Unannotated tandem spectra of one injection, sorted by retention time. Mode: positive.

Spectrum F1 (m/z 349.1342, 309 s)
332.242 8; 331.259 100; 330.323 4; 321.291 5; 313.196 11; 307.075 4; 305.135 7; 303.298 9; 291.266 13; 289.228 13; 277.162 3; 275.210 3; 261.187 9; 249.226 5; 237.206 3; 235.170 6; 229.102 4; 209.105 9; 205.230 4; 193.224 3; 181.144 3; 179.181 4; 177.134 4; 161.107 4; 149.105 3; 147.067 20; 123.094 6; 109.144 5.

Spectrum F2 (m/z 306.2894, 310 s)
289.169 100; 288.220 71; 287.263 4; 271.154 14; 270.188 8; 264.331 10; 260.270 11; 255.116 7; 248.179 4; 247.204 6; 246.245 5; 243.193 15; 232.258 3; 207.238 6; 194.204 3; 191.171 3; 185.178 6; 169.211 4; 157.153 5; 125.130 5; 124.122 4; 123.031 8; 113.081 3; 109.146 4; 99.111 9.

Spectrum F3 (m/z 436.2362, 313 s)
427.906 6; 419.302 20; 418.377 30; 417.350 21; 401.212 9; 400.304 3; 389.385 4; 377.319 3; 376.270 4; 375.349 5; 373.314 5; 349.103 100; 347.374 6; 336.330 3; 335.262 3; 319.200 3; 306.185 5; 279.144 3; 277.107 3; 157.115 10; 147.113 4; 141.154 5; 123.149 6; 115.040 4; 113.047 5; 111.153 4; 101.085 3; 97.072 4.

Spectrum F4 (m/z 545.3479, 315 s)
537.028 20; 536.232 100; 528.300 28; 527.393 43; 526.432 7; 510.312 10; 509.379 5; 501.430 3; 499.436 5; 487.370 6; 486.312 5; 485.350 12; 482.405 3; 478.280 6; 468.431 4; 457.318 6; 451.364 3; 447.278 5; 445.363 4; 425.306 4; 415.185 9; 357.236 4; 345.125 3; 344.139 7; 322.147 8; 269.134 3; 211.260 4; 123.122 3.

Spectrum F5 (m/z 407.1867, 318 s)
390.226 9; 389.316 100; 388.382 18; 379.222 4; 371.315 13; 365.419 3; 363.266 6; 361.381 13; 351.256 8; 349.201 20; 347.309 15; 345.261 5; 343.292 4; 319.227 18; 307.176 8; 305.258 4; 293.230 4; 289.140 4; 277.120 5; 265.272 3; 249.009 4; 239.132 5; 235.051 4; 223.235 3; 221.134 4; 163.126 3; 156.978 4; 123.162 5.

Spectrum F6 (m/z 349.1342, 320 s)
332.131 9; 331.234 100; 321.229 7; 313.335 10; 307.248 7; 305.136 10; 303.354 9; 293.011 4; 291.181 16; 289.162 14; 287.328 4; 275.254 5; 261.119 8; 249.073 5; 247.220 5; 235.120 8; 233.192 3; 225.249 3; 221.230 4; 217.158 4; 209.147 3; 205.260 6; 195.118 5; 193.181 4; 191.185 4; 169.184 3; 163.150 3; 123.147 9.

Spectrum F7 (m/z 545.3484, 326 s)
537.035 14; 536.217 76; 528.400 56; 527.459 100; 526.701 17; 510.345 29; 509.356 19; 501.377 23; 487.324 17; 485.356 22; 478.929 17; 471.334 11; 469.393 14; 467.517 8; 457.280 12; 447.174 8; 444.740 18; 441.315 9; 415.186 27; 383.195 8; 372.314 8; 355.272 20; 269.182 8; 255.151 8; 245.085 9; 229.261 14; 181.125 11; 137.135 8.

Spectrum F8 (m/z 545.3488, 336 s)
533.379 4; 528.386 22; 527.445 30; 526.583 8; 510.414 8; 509.419 5; 499.150 5; 487.514 4; 486.734 3; 485.343 10; 483.218 9; 481.489 3; 471.263 3; 459.407 6; 458.745 9; 457.407 4; 446.357 3; 445.047 18; 444.172 9; 415.317 7; 386.854 5; 385.265 4; 371.411 5; 357.178 4; 274.288 12; 273.270 100; 272.249 78; 252.155 3.

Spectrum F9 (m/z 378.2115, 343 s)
361.190 78; 360.310 100; 359.410 19; 343.226 17; 342.298 10; 332.379 9; 327.210 7; 322.199 9; 320.335 8; 318.203 21; 311.235 8; 295.121 9; 290.315 11; 288.984 9; 248.293 34; 231.193 12; 181.078 8; 157.107 31; 155.182 14; 142.089 15; 141.091 23; 125.165 12; 123.141 22; 115.083 47; 113.063 50; 101.076 20; 99.134 71; 97.102 45.

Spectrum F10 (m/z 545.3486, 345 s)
536.474 16; 528.425 46; 527.426 100; 526.690 16; 510.387 36; 509.206 22; 501.400 7; 499.502 11; 487.481 26; 485.314 11; 446.320 17; 444.871 68; 444.137 41; 441.329 12; 433.441 8; 415.237 8; 413.319 11; 357.185 7; 355.252 9; 299.118 10; 283.114 6; 273.323 27; 255.183 10; 223.213 9; 211.201 12; 195.073 8; 192.168 6; 123.116 8.

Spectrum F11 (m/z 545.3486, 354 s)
536.426 49; 528.365 48; 527.366 100; 526.413 22; 515.378 9; 511.222 8; 510.372 33; 509.439 26; 501.204 11; 487.245 25; 485.265 38; 471.303 10; 468.421 10; 442.947 10; 431.403 9; 425.442 8; 415.236 27; 413.161 11; 399.307 9; 385.375 8; 375.441 8; 357.314 14; 355.349 15; 345.359 8; 328.089 14; 306.695 9; 251.116 8; 198.082 13.

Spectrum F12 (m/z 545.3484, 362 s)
536.887 5; 528.329 32; 527.359 100; 526.400 28; 517.566 5; 510.374 9; 501.344 27; 499.355 5; 487.393 13; 485.423 13; 484.814 5; 483.512 8; 482.577 6; 481.353 7; 470.311 6; 461.409 5; 441.244 6; 415.268 13; 403.374 5; 359.182 10; 355.140 7; 343.185 6; 283.205 6; 257.178 5; 235.119 5; 227.114 5; 195.045 7; 184.056 5.

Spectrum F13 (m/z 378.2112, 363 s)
361.177 53; 360.284 100; 359.305 35; 350.342 7; 343.191 17; 342.259 16; 332.309 12; 322.223 17; 321.166 11; 320.297 8; 319.394 7; 318.187 25; 289.279 14; 248.230 30; 231.261 8; 171.203 8; 159.198 7; 157.092 30; 142.064 15; 141.141 22; 137.149 14; 125.093 8; 123.107 30; 121.158 8; 115.135 47; 113.144 28; 109.043 12; 97.077 40.

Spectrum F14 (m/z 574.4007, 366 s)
565.169 7; 557.303 20; 556.436 10; 555.613 5; 539.412 9; 538.490 1; 529.171 2; 523.411 2; 516.266 1; 515.413 2; 514.307 2; 499.453 2; 497.323 2; 482.399 2; 481.766 11; 481.012 100; 479.537 1; 473.312 1; 472.489 5; 471.531 1; 466.683 2; 445.235 2; 444.308 2; 385.190 1; 384.380 1; 325.149 2; 295.175 2; 209.127 1.

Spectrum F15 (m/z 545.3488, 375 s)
528.422 65; 527.437 100; 510.430 15; 509.516 12; 499.535 6; 491.353 5; 487.302 8; 485.290 10; 478.531 5; 472.166 4; 469.388 5; 467.073 6; 457.462 6; 415.296 11; 414.429 5; 369.283 4; 355.349 6; 345.311 4; 341.222 6; 339.248 4; 319.244 4; 311.314 4; 283.291 4; 273.189 4; 269.230 4; 255.197 6; 251.159 5; 184.125 5.

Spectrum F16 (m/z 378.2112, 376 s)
369.361 8; 361.290 46; 360.367 100; 350.336 8; 343.328 16; 334.301 12; 318.221 15; 290.291 13; 289.239 10; 248.241 34; 231.204 11; 227.163 6; 217.177 6; 191.190 12; 171.157 10; 163.167 7; 157.095 35; 155.191 13; 142.189 13; 141.167 39; 139.110 10; 115.105 54; 113.127 36; 109.139 11; 101.059 20; 99.084 54; 97.099 29; 85.039 12.

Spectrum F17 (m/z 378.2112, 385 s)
361.207 50; 360.267 100; 359.236 26; 343.196 12; 342.261 16; 341.320 8; 334.184 9; 327.244 9; 318.162 11; 290.319 21; 248.161 38; 195.174 10; 170.937 11; 159.194 13; 157.070 20; 155.158 9; 142.162 13; 141.111 13; 137.005 11; 125.165 9; 123.064 27; 121.084 9; 115.092 40; 113.139 23; 111.070 23; 101.114 19; 99.106 42; 97.029 40.

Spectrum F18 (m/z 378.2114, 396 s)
363.180 9; 361.253 81; 360.310 100; 359.361 27; 343.284 24; 342.376 18; 341.238 11; 318.322 23; 303.282 8; 289.351 8; 248.131 45; 231.144 11; 171.141 14; 157.036 43; 155.181 22; 153.148 9; 142.153 15; 141.107 36; 139.157 8; 131.114 10; 125.055 9; 123.135 39; 121.164 11; 115.113 48; 113.065 29; 109.133 12; 97.067 44; 95.081 20.

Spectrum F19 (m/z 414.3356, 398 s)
397.252 100; 396.303 49; 395.340 25; 379.278 10; 369.280 9; 339.270 20; 325.251 12; 313.237 8.

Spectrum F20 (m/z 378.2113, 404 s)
361.325 55; 360.339 100; 359.388 25; 342.870 22; 335.748 5; 332.286 6; 327.197 6; 318.295 12; 315.272 5; 306.369 6; 290.349 14; 289.355 8; 288.271 7; 248.175 15; 231.246 14; 195.167 11; 159.100 11; 157.183 26; 155.104 16; 141.039 28; 139.128 7; 133.070 8; 131.098 9; 123.153 37; 115.147 31; 113.095 23; 111.116 19; 99.050 46.

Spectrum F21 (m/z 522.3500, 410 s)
522.345 43; 504.335 12; 503.394 1; 503.332 10; 485.399 1; 467.387 1; 457.404 2; 339.278 1; 338.276 1; 258.110 2; 186.077 18; 185.077 33; 184.073 100; 106.110 1; 105.110 12; 104.107 43.

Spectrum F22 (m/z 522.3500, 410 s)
504.280 26; 503.444 100; 186.150 1; 185.133 7; 184.192 28.

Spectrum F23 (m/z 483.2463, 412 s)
483.248 100; 465.316 2; 464.313 8; 439.221 4; 405.240 2; 359.256 2; 337.273 17; 299.257 3; 258.109 2; 185.077 4; 184.073 91; 176.992 1; 146.982 32; 125.000 2; 105.110 2; 104.107 35.

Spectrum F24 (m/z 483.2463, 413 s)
466.383 1; 465.378 38; 464.401 100; 439.275 3; 359.302 8; 337.348 5; 185.154 2; 184.110 33; 146.969 9; 104.124 13.

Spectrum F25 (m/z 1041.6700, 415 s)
522.345 29; 521.343 48; 520.339 32; 504.335 6; 503.332 9; 502.329 6; 338.276 1; 337.273 1; 258.110 3; 186.077 5; 185.077 17; 184.073 100; 125.000 2; 105.110 9; 104.107 58.

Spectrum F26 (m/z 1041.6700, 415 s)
1023.720 1; 982.712 1; 625.460 21; 624.475 45; 623.475 26; 536.368 3; 535.390 7; 534.379 6; 522.360 37; 521.368 100; 520.360 82; 504.338 6; 503.352 15; 502.376 11.

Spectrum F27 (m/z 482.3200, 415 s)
465.407 3; 464.396 100; 463.454 1; 359.399 2; 337.383 2; 184.109 27; 147.016 2; 104.124 10.

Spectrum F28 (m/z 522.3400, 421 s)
522.346 27; 504.414 4; 504.333 9; 503.409 2; 486.402 7; 485.398 2; 468.392 5; 461.204 13; 458.407 10; 457.403 4; 360.131 1; 342.281 1; 339.281 2; 331.348 1; 313.199 1; 254.723 1; 246.212 1; 186.077 30; 185.076 37; 184.073 100; 171.844 1; 167.979 4; 159.922 1; 106.111 2; 105.110 14; 104.107 47; 101.059 1.

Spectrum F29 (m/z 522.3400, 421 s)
505.436 2; 504.419 100; 503.509 35; 502.450 4; 486.561 8; 485.546 7; 468.477 4; 467.527 4; 461.312 7; 457.455 4; 186.091 4; 185.070 9; 184.075 19.

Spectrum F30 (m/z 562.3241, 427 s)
545.399 12; 544.484 18; 543.529 4; 527.281 50; 525.570 2; 485.297 2; 455.370 1; 418.342 1; 365.242 100; 353.212 3; 351.319 1; 337.280 1; 323.274 1; 309.138 5; 277.271 1; 265.135 3; 235.185 3; 191.093 1; 147.093 4.

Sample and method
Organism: Homo sapiens
MS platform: LTQ Velos ETD
Study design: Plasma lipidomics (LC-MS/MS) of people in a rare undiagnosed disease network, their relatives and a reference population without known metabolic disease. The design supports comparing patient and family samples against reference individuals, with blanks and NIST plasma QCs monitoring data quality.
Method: LC-MS/MS lipidomics positive mode
Material: blood plasma
Clinical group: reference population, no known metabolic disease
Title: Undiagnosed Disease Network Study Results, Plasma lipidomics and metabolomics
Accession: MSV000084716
